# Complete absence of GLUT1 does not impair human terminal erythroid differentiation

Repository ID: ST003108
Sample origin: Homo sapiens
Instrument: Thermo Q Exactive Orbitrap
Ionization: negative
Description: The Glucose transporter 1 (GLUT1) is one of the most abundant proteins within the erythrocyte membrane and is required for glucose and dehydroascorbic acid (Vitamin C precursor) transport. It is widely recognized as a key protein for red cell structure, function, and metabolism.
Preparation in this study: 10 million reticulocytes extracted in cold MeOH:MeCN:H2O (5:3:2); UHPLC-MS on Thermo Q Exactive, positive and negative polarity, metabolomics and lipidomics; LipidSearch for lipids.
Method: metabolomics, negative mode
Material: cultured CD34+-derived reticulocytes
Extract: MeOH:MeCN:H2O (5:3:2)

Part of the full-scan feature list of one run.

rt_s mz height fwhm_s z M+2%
30 342.0439 4.3e5 2 1 3
30 419.9873 3.5e5 2 1 4
30 663.1140 1.5e5 2 1 -
30 286.9336 1.3e5 4 1 -
30 608.0035 1.2e5 2 1 6
30 364.8768 1.2e5 2 1 -
30 322.0664 1.1e5 6 - -
31 579.0265 7.1e5 4 1 6
31 216.0506 2.6e5 3 1 -
31 586.0212 2.2e5 3 1 5
31 422.0872 1.6e5 3 1 4
31 660.0582 1.2e5 2 1 7
31 172.0603 1.0e5 4 1 -
31 159.5262 9.7e4 4 2 -
31 488.0443 8.3e4 2 1 -
31 506.0544 2.7e5 3 1 -
31 530.9107 2.4e5 3 1 6
31 604.9476 9.3e4 3 1 -
32 418.0292 6.2e5 4 1 4
32 450.9446 1.0e5 3 - -
32 305.0684 1.7e5 5 - -
32 362.9191 1.6e5 3 1 4
33 194.9265 1.2e5 3 - -
33 264.9516 5.1e6 5 1 3
33 606.0738 2.2e6 4 - -
33 338.9883 1.9e6 5 1 3
33 565.0471 5.4e5 4 - -
33 611.1442 3.7e5 4 1 14
33 282.9528 3.1e5 4 1 7
33 302.5332 2.6e5 4 2 -
33 434.0064 1.7e5 4 1 -
33 482.9608 1.3e5 5 - -
33 356.9894 1.3e5 3 1 -
33 399.0459 1.2e5 4 - -
33 742.0680 9.9e4 5 - -
33 490.0599 8.0e4 3 1 -
34 317.0574 8.5e4 4 - -
34 320.0619 4.9e6 6 1 -
34 302.0514 3.7e6 3 1 -
34 166.9739 1.2e6 5 1 -
34 607.0773 4.3e5 4 1 6
34 275.0171 2.7e5 5 - -
34 89.0227 2.6e5 2 - -
34 210.0277 2.0e5 4 - -
34 362.9288 1.3e5 2 - -
34 566.0507 1.1e5 4 - -
34 604.0695 1.0e5 4 - -
34 436.9663 7.8e4 2 - -
34 308.0051 7.4e4 2 - -
34 521.9827 7.4e4 5 1 -
35 191.0186 6.8e6 2 1 1
35 184.9845 3.2e6 3 1 2
35 133.0128 2.8e6 3 1 1
35 112.9357 2.6e6 3 - -
35 505.9877 2.2e6 3 1 3
35 259.0220 1.8e6 3 1 -
35 147.0285 1.3e6 3 1 -
35 161.0443 1.1e6 3 - -
35 240.0508 1.1e6 3 1 -
35 111.0072 8.9e5 3 1 -
35 426.0219 6.4e5 5 1 6
35 115.0021 5.9e5 3 - -
35 129.0178 5.0e5 3 1 -
35 289.0327 4.1e5 3 - -
35 356.9991 2.5e5 2 - -
35 114.9315 2.3e5 3 - -
35 349.0544 2.3e5 3 1 -
35 304.0784 2.2e5 3 1 -
35 402.9945 2.2e5 6 1 -
35 174.0396 1.9e5 3 - -
35 110.0231 1.8e5 3 - -
35 289.0676 1.7e5 3 - -
35 87.0071 1.7e5 3 - -
35 261.0377 1.6e5 3 - -
35 271.0569 1.5e5 3 - -
35 85.0278 1.4e5 2 - -
35 319.0432 1.4e5 3 - -
35 192.8930 1.3e5 2 - -
35 98.9542 1.3e5 2 - -
35 393.1083 1.0e5 3 - -
35 71.0121 9.1e4 4 - -
35 284.0408 8.7e4 3 - -
35 196.9497 8.5e4 2 - -
35 442.0167 8.2e4 3 - -
35 241.0112 8.2e4 3 - -
35 286.0678 7.5e4 3 - -
35 171.0052 4.8e6 2 1 5
35 194.9455 4.5e6 2 - -
35 176.9348 3.8e6 2 - -
35 168.9895 1.4e6 2 1 -
35 292.9231 5.3e5 1 - -
35 251.0703 4.7e5 2 1 4
35 229.0112 3.6e5 2 1 -
35 158.9241 3.4e5 2 - -
35 523.0761 2.1e5 2 1 32
35 585.0768 1.6e5 2 1 -
35 300.0485 1.4e5 3 - -
35 196.8939 1.2e5 2 - -
35 390.9002 1.0e5 1 - -
35 445.0527 9.4e4 2 - -
35 99.0436 8.1e4 2 - -
35 333.0591 8.1e4 2 - -
35 341.0040 7.7e4 2 - -
35 244.0223 7.6e4 2 - -
35 343.0908 7.3e4 2 - -
35 261.0282 5.4e5 2 1 -
35 314.9051 3.3e5 2 - -
35 245.0427 2.6e5 2 - -
36 96.9679 5.5e7 2 1 1
36 78.9574 1.1e7 2 - -
36 132.9448 4.8e6 2 - -
36 146.0445 4.8e6 2 1 1
36 132.0288 3.9e6 2 1 -
36 134.9419 1.7e6 2 - -
36 135.0285 9.2e5 2 1 -
36 128.0338 9.0e5 3 1 -
36 216.9277 5.9e5 2 - -
36 290.0879 3.4e5 2 1 -
36 102.0545 2.9e5 2 - -
36 308.0985 2.9e5 2 - -
36 117.0178 2.8e5 3 - -
36 162.0396 2.8e5 1 - -
36 198.9169 2.2e5 1 - -
36 105.0178 1.6e5 1 - -
36 527.9701 1.4e5 1 - -
36 114.0181 8.1e4 2 - -
36 326.0646 7.2e4 1 - -
36 80.9616 7.1e4 2 - -
36 154.9270 2.5e6 1 - -
36 212.8861 1.0e6 1 - -
36 156.9240 8.7e5 1 - -
36 162.8412 3.8e5 1 - -
36 136.9162 3.5e5 1 - -
36 164.8385 3.4e5 1 - -
36 130.8878 3.2e5 2 - -
36 272.8423 2.1e5 1 - -
36 328.8039 2.0e5 1 - -
36 131.0447 1.7e5 2 - -
36 204.0036 1.7e5 1 - -
36 166.8341 9.4e4 1 - -
36 165.8361 7.7e4 1 - -
36 92.9264 3.0e7 2 - -
36 94.9234 2.0e7 2 - -
36 268.8007 7.7e6 1 - -
36 270.7978 4.9e6 1 - -
36 266.8036 4.7e6 1 - -
36 150.8853 3.9e6 2 - -
36 152.8824 3.8e6 2 - -
36 272.7948 1.6e6 1 - -
36 326.7593 1.4e6 1 - -
36 154.8795 1.2e6 2 - -
36 328.7564 1.2e6 1 - -
36 442.6764 7.6e5 1 - -
36 444.6736 7.6e5 1 - -
36 502.6321 7.6e5 1 - -
36 324.7622 7.0e5 1 - -
36 386.7150 6.1e5 1 - -
36 560.5903 5.8e5 1 - -
36 384.7180 5.7e5 1 - -
36 504.6291 5.5e5 1 - -
36 446.6705 5.4e5 1 - -
36 500.6349 5.4e5 1 - -
36 234.8683 5.4e5 2 - -
36 460.6477 5.4e5 1 - -
36 562.5875 5.1e5 1 - -
36 520.6031 4.8e5 1 - -
36 458.6505 4.6e5 1 - -
36 292.8273 4.0e5 1 - -
36 558.5930 4.0e5 1 - -
36 330.7535 3.9e5 1 - -
36 352.7828 3.7e5 1 - -
36 294.8242 3.4e5 1 - -
36 440.6794 3.4e5 1 - -
36 564.5845 3.3e5 1 - -
36 236.8654 3.1e5 2 - -
36 350.7859 3.0e5 1 - -
36 274.7920 3.0e5 1 - -
36 128.8907 2.8e5 1 - -
36 448.6678 2.7e5 1 - -
36 382.7209 2.3e5 1 - -
36 468.6999 1.9e5 1 - -
36 354.7799 1.7e5 1 - -
36 253.0859 1.5e5 4 - -
36 308.8010 1.2e5 1 - -
36 296.8212 1.2e5 1 - -
36 412.7384 1.1e5 1 - -
36 156.8765 1.1e5 1 - -
37 210.8415 2.7e6 2 - -
37 208.8444 2.0e6 2 - -
37 284.7747 1.5e6 1 - -
37 212.8386 1.3e6 2 - -
37 278.8294 1.0e6 1 - -
37 286.7718 9.9e5 1 - -
37 282.7776 8.6e5 1 - -
37 108.9004 8.4e5 1 - -
37 276.8324 8.0e5 1 - -
37 110.8974 5.2e5 2 - -
37 280.8265 4.9e5 1 - -
37 288.7690 3.6e5 1 - -
37 226.8156 3.0e5 1 - -
